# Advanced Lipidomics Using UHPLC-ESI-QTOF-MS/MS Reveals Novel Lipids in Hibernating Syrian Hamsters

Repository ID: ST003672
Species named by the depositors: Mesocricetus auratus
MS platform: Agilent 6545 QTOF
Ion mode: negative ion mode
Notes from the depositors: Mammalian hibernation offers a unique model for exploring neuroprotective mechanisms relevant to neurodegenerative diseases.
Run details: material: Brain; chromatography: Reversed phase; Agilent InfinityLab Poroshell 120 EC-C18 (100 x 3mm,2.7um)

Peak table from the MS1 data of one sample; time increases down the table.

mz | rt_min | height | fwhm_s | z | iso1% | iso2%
804.529 | 5.76 | 6.8e3 | 4 | 1 | 46 | 20
339.326 | 5.80 | 2.8e4 | 5 | 1 | 24 | 4
365.342 | 5.86 | 2.4e4 | 5 | 1 | 26 | 4
857.518 | 6.01 | 8.2e3 | 5 | 1 | 47 | -
473.384 | 6.12 | 1.7e4 | 4 | 1 | 32 | -
1544.867 | 6.18 | 8.0e3 | 5 | 1 | 83 | 38
822.541 | 6.36 | 4.2e4 | 5 | 1 | 42 | 14
353.342 | 6.44 | 7.7e3 | 6 | - | - | -
734.484 | 6.47 | 4.7e3 | 6 | 1 | 30 | -
733.481 | 6.48 | 1.0e4 | 5 | - | - | -
659.465 | 6.56 | 1.5e4 | 6 | 1 | 37 | 9
806.547 | 6.61 | 1.3e5 | 5 | 1 | 43 | 14
709.481 | 6.71 | 1.4e4 | 5 | 1 | 43 | 14
685.480 | 6.88 | 6.3e3 | 7 | 1 | 41 | -
835.533 | 6.94 | 9.0e3 | 8 | 1 | 49 | -
83.025 | 6.97 | 5.1e3 | 169 | - | - | -
808.561 | 7.07 | 1.7e4 | 6 | 1 | 44 | 19
568.494 | 7.10 | 6.2e3 | 7 | - | - | -
761.581 | 7.17 | 1.3e4 | 8 | - | - | -
762.584 | 7.18 | 5.3e3 | 9 | - | - | -
367.357 | 7.18 | 1.8e4 | 6 | 1 | 27 | 5
479.323 | 7.24 | 1.8e4 | 11 | - | - | -
118.924 | 7.24 | 1.4e4 | 8 | - | - | -
885.551 | 7.25 | 1.2e5 | 5 | 1 | 48 | 12
152.992 | 7.26 | 7.7e3 | 7 | - | - | -
305.215 | 7.26 | 5.3e3 | 9 | 1 | 22 | -
747.518 | 7.26 | 6.7e4 | 5 | 1 | 39 | 9
596.472 | 7.26 | 1.0e4 | 5 | - | - | -
465.307 | 7.26 | 5.9e3 | 11 | - | - | -
122.969 | 7.27 | 3.0e4 | 8 | - | - | -
277.184 | 7.27 | 8.0e3 | 9 | 1 | 18 | -
325.183 | 7.27 | 7.7e3 | 9 | 1 | 23 | 8
480.325 | 7.27 | 6.7e3 | 10 | - | - | -
85.008 | 7.27 | 6.1e3 | 6 | - | - | -
820.560 | 7.27 | 5.7e3 | 5 | 1 | 51 | -
764.544 | 7.27 | 5.6e3 | 6 | 1 | 48 | 15
339.199 | 7.27 | 5.4e3 | 9 | 1 | 26 | -
151.995 | 7.27 | 4.1e3 | 7 | - | - | -
311.168 | 7.28 | 7.3e3 | 9 | 1 | 18 | -
291.199 | 7.28 | 6.7e3 | 9 | 1 | 16 | -
453.352 | 7.28 | 4.3e3 | 5 | 1 | 29 | -
579.393 | 7.29 | 3.9e3 | 13 | - | - | -
834.529 | 7.30 | 4.2e4 | 9 | 1 | 53 | 15
938.513 | 7.30 | 6.1e3 | 10 | 1 | 55 | 19
856.510 | 7.32 | 1.1e4 | 11 | 1 | 46 | 16
760.513 | 7.36 | 1.1e4 | 17 | 1 | 46 | -
594.510 | 7.40 | 3.6e4 | 6 | 1 | 39 | -
597.484 | 7.41 | 4.1e3 | 8 | - | - | -
872.563 | 7.51 | 5.6e3 | 8 | 1 | 43 | 15
787.596 | 7.52 | 4.4e3 | 8 | 1 | 48 | -
790.560 | 7.53 | 2.2e4 | 8 | 1 | 43 | 12
784.549 | 7.59 | 4.6e3 | 8 | - | - | -
762.508 | 7.64 | 2.4e4 | 6 | 1 | 43 | 12
786.529 | 7.64 | 7.7e3 | 15 | - | - | -
844.510 | 7.64 | 4.2e3 | 6 | - | - | -
850.572 | 7.72 | 2.3e4 | 7 | 1 | 47 | -
840.575 | 7.74 | 4.9e3 | 8 | - | - | -
661.481 | 7.76 | 1.1e4 | 6 | 1 | 40 | 10
876.587 | 7.80 | 1.6e4 | 7 | 1 | 50 | 19
761.512 | 7.89 | 1.4e4 | 7 | - | - | -
762.515 | 7.90 | 6.6e3 | 7 | - | - | -
381.373 | 7.91 | 4.4e3 | 28 | - | - | -
816.575 | 7.96 | 6.6e3 | 8 | - | - | -
739.510 | 7.96 | 4.3e3 | 7 | - | - | -
738.507 | 7.97 | 9.4e3 | 8 | - | - | -
769.499 | 7.97 | 8.7e3 | 8 | 1 | 44 | -
687.498 | 7.99 | 2.8e5 | 8 | 1 | 41 | 8
795.528 | 8.00 | 6.0e3 | 7 | 1 | 44 | 15
876.586 | 8.06 | 4.4e3 | 8 | - | - | -
835.580 | 8.07 | 1.2e4 | 7 | 1 | 33 | 11
834.577 | 8.08 | 2.6e4 | 7 | - | - | -
902.602 | 8.12 | 6.2e3 | 8 | 1 | 55 | 24
861.595 | 8.14 | 6.5e3 | 7 | 1 | 35 | 13
860.592 | 8.15 | 1.3e4 | 7 | - | - | -
713.512 | 8.19 | 2.3e4 | 9 | 1 | 46 | 12
821.544 | 8.22 | 7.1e3 | 10 | 1 | 46 | 18
737.512 | 8.23 | 1.6e4 | 7 | 1 | 46 | 14
701.513 | 8.34 | 4.5e4 | 7 | 1 | 38 | 9
852.587 | 8.36 | 7.0e3 | 7 | 1 | 47 | 19
474.403 | 8.43 | 2.2e4 | 10 | 1 | 16 | -
473.400 | 8.44 | 6.8e4 | 10 | - | - | -
886.608 | 8.49 | 1.2e4 | 8 | 1 | 52 | 19
746.512 | 8.52 | 6.3e3 | 8 | - | - | -
727.528 | 8.57 | 4.6e3 | 9 | - | - | -
863.565 | 8.61 | 9.5e3 | 9 | 1 | 53 | 18
890.602 | 8.67 | 4.7e3 | 8 | 1 | 52 | 20
836.592 | 8.72 | 1.2e4 | 8 | 1 | 49 | -
940.000 | 8.75 | 1.1e4 | 98 | - | - | -
805.579 | 8.75 | 1.9e4 | 6 | 1 | 45 | 13
778.560 | 8.76 | 1.4e4 | 7 | - | - | -
828.599 | 8.76 | 7.9e3 | 6 | 1 | 43 | -
780.559 | 8.76 | 5.8e3 | 7 | 1 | 36 | -
856.575 | 8.76 | 4.2e3 | 7 | 1 | 53 | -
742.584 | 8.77 | 5.7e4 | 8 | 1 | 42 | -
802.604 | 8.77 | 1.2e4 | 8 | 1 | 51 | -
779.563 | 8.77 | 6.0e3 | 8 | - | - | -
884.607 | 8.77 | 4.9e3 | 9 | - | - | -
862.607 | 8.80 | 4.9e3 | 8 | - | - | -
574.479 | 8.92 | 5.7e3 | 7 | - | - | -
599.500 | 8.93 | 3.4e4 | 8 | 1 | 37 | 8
